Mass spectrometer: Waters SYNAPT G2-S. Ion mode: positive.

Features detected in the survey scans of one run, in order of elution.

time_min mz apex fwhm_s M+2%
8.24 149.089 1.4e2 24 -
8.24 138.966 1.4e2 8 -
8.26 191.935 3.2e2 10 -
8.26 116.969 2.7e2 14 -
8.26 223.126 1.8e2 24 -
8.26 175.128 1.7e2 8 -
8.26 109.962 1.7e2 11 -
8.28 219.052 4.0e2 8 -
8.28 153.085 2.7e2 14 -
8.28 117.084 2.5e2 6 -
8.28 347.174 1.4e2 14 -
8.30 413.272 3.5e2 25 -
8.30 165.986 1.2e2 17 -
8.32 161.053 3.0e2 12 -
8.32 158.954 2.6e2 8 -
8.32 317.048 1.7e2 21 -
8.33 182.184 3.0e2 11 -
8.33 140.989 2.2e2 32 -
8.33 168.992 1.9e2 19 -
8.35 94.958 4.1e2 25 -
8.35 112.949 3.7e2 22 -
8.35 194.113 3.3e2 15 -
8.35 138.981 2.5e2 13 -
8.35 172.971 2.1e2 33 -
8.35 269.095 1.9e2 12 -
8.35 92.959 1.6e2 19 -
8.35 291.110 1.4e2 11 -
8.36 279.862 1.8e2 17 -
8.36 279.153 1.5e2 21 -
8.36 118.079 1.4e2 15 -
8.38 268.907 2.3e2 63 -
8.38 174.143 2.3e2 37 -
8.38 91.047 2.1e2 10 -
8.38 179.098 2.1e2 17 -
8.38 127.972 2.0e2 49 -
8.38 101.933 1.9e2 13 -
8.38 414.275 1.1e2 11 -
8.40 271.150 3.9e2 24 -
8.40 97.984 1.9e2 16 -
8.40 199.175 1.8e2 12 -
8.40 312.327 1.6e2 18 -
8.40 167.100 1.3e2 24 -
8.40 100.502 8.8e1 16 -
8.45 281.050 3.1e2 16 -
8.45 208.938 3.0e2 11 -
8.47 295.148 1.9e2 11 -
8.47 77.031 1.8e2 10 -
8.47 112.961 1.7e2 10 -
8.49 258.052 4.3e2 5 -
8.49 183.108 3.4e2 16 -
8.49 195.093 3.1e2 8 -
8.49 243.154 2.5e2 9 -
8.49 296.015 1.7e2 12 -
8.49 219.133 1.7e2 10 -
8.52 170.091 2.6e2 13 -
8.52 123.072 1.9e2 20 -
8.52 227.033 1.5e2 10 -
8.52 158.956 1.4e2 15 -
8.52 146.974 1.3e2 24 -
8.52 209.926 1.2e2 11 -
8.52 428.283 1.1e2 10 -
8.54 207.095 1.4e2 34 -
8.56 251.122 3.3e2 8 -
8.56 194.110 2.2e2 4 -
8.56 192.095 1.4e2 6 -
8.58 114.963 3.8e2 8 -
8.58 116.969 2.8e2 12 -
8.58 197.123 2.2e2 26 -
8.58 95.078 2.1e2 18 -
8.58 181.103 2.0e2 39 -
8.59 124.079 2.7e2 28 -
8.59 172.127 2.6e2 47 -
8.59 179.059 2.3e2 19 -
8.59 230.139 1.7e2 14 -
8.59 133.094 1.7e2 18 -
8.59 247.890 1.2e2 9 -
8.62 127.025 4.2e2 27 -
8.62 287.182 2.9e2 10 -
8.62 236.979 2.4e2 7 -
8.62 135.110 2.1e2 10 -
8.67 265.138 3.7e2 10 -
8.67 135.985 2.4e2 21 -
8.67 277.139 1.4e2 18 -
8.67 115.972 1.4e2 20 -
8.67 346.000 1.1e2 19 -
8.69 131.943 1.7e2 32 -
8.69 158.089 1.6e2 14 -
8.69 302.078 1.5e2 9 -
8.69 92.959 1.4e2 7 -
8.71 122.958 1.8e2 14 -
8.73 161.072 3.1e2 22 -
8.73 88.995 1.9e2 13 -
8.73 276.198 1.6e2 17 -
8.73 181.116 1.6e2 29 -
8.75 192.943 2.1e2 22 -
8.75 165.084 1.6e2 25 -
8.75 130.000 1.4e2 14 -
8.78 182.956 3.2e2 48 -
8.78 230.886 2.8e2 6 -
8.78 367.270 2.7e2 16 -
8.78 124.949 2.0e2 10 -
8.78 138.983 1.9e2 44 -
8.78 175.107 1.5e2 19 -
8.80 331.151 4.1e2 10 -
8.80 329.158 3.9e2 9 -
8.80 251.015 2.8e2 14 -
8.80 216.125 2.2e2 23 -
8.80 77.030 2.1e2 24 -
8.80 279.155 1.8e2 13 -
8.80 241.880 1.7e2 10 -
8.83 174.143 2.3e2 23 -
8.88 194.112 3.2e2 32 -
8.88 217.951 2.5e2 29 -
8.88 182.184 2.4e2 26 -
8.88 92.960 2.2e2 12 -
8.88 190.925 1.9e2 9 -
8.88 193.116 1.8e2 8 -
8.90 268.018 1.8e2 12 -
8.92 183.107 3.2e2 23 -
8.92 191.100 2.8e2 24 -
8.92 239.123 2.3e2 11 -
8.92 179.083 2.2e2 12 -
8.92 201.105 2.2e2 17 -
8.92 281.099 2.1e2 16 -
8.94 118.019 2.9e2 9 -
8.94 357.171 2.3e2 24 -
8.94 179.064 2.0e2 9 -
8.94 132.039 1.8e2 7 -
8.94 176.926 1.8e2 19 -
8.94 199.143 1.5e2 11 -
8.96 115.957 2.9e2 36 -
8.96 135.073 2.7e2 18 -
8.96 239.119 2.5e2 7 -
8.96 124.080 2.3e2 14 -
8.96 145.094 1.6e2 11 -
8.96 277.096 1.5e2 18 -
8.96 944.381 1.3e2 15 -
8.96 163.109 9.5e1 12 -
8.96 414.270 8.2e1 12 -
8.98 91.013 3.6e2 16 -
8.98 219.050 2.4e2 25 -
8.98 263.133 1.7e2 5 -
8.98 219.894 1.5e2 13 -
8.98 145.028 1.4e2 15 -
8.98 157.997 1.3e2 11 -
8.98 213.143 1.2e2 7 -
9.00 179.060 1.9e2 10 -
9.00 174.123 1.7e2 9 -
9.00 155.065 1.5e2 23 -
9.03 116.969 2.5e2 15 -
9.03 158.954 1.7e2 23 -
9.03 137.090 1.6e2 10 -
9.03 243.882 1.3e2 7 -
9.03 307.858 1.0e2 13 -
9.03 189.086 1.0e2 12 -
9.07 266.170 4.1e2 7 -
9.07 112.949 4.1e2 20 -
9.07 172.972 3.0e2 14 -
9.07 471.229 2.6e2 7 -
9.07 192.170 2.2e2 6 -
9.07 249.143 2.2e2 13 -
9.07 284.235 2.0e2 7 -
9.07 97.983 1.9e2 9 -
9.07 111.037 1.8e2 6 -
9.08 126.964 4.2e2 45 -
9.08 142.960 3.2e2 24 -
9.08 124.949 1.5e2 10 -
9.10 185.108 1.3e2 10 -
9.11 97.956 3.3e2 7 -
9.13 271.151 2.5e2 24 -
9.16 107.078 3.8e2 13 -
9.16 91.047 3.3e2 16 -
9.16 135.110 2.7e2 30 -
9.20 117.063 3.8e2 10 -
9.20 203.138 3.0e2 10 -
9.20 81.062 2.8e2 15 -
9.20 149.126 2.8e2 9 -
9.23 144.975 3.9e2 45 -
9.31 291.155 2.7e2 14 -
9.31 127.972 1.5e2 16 -
9.34 114.964 2.3e2 23 -
9.34 181.101 1.6e2 13 -
9.37 99.961 4.0e2 23 -
9.37 183.107 3.9e2 21 -
9.37 214.913 3.6e2 23 -
9.37 115.958 3.4e2 15 -
9.37 315.179 2.4e2 31 -
9.37 101.052 1.8e2 7 -
9.37 279.154 1.7e2 21 -
9.37 357.172 1.6e2 9 -
9.40 172.972 2.8e2 19 -
9.44 171.143 3.7e2 37 -
9.44 257.133 2.9e2 28 -
9.44 158.091 1.7e2 16 -
9.44 77.031 1.6e2 16 -
9.44 179.057 1.3e2 16 -
9.49 102.005 3.7e2 24 -
9.49 99.505 3.6e2 19 -
9.49 194.112 3.6e2 16 -
9.49 197.123 2.9e2 13 -
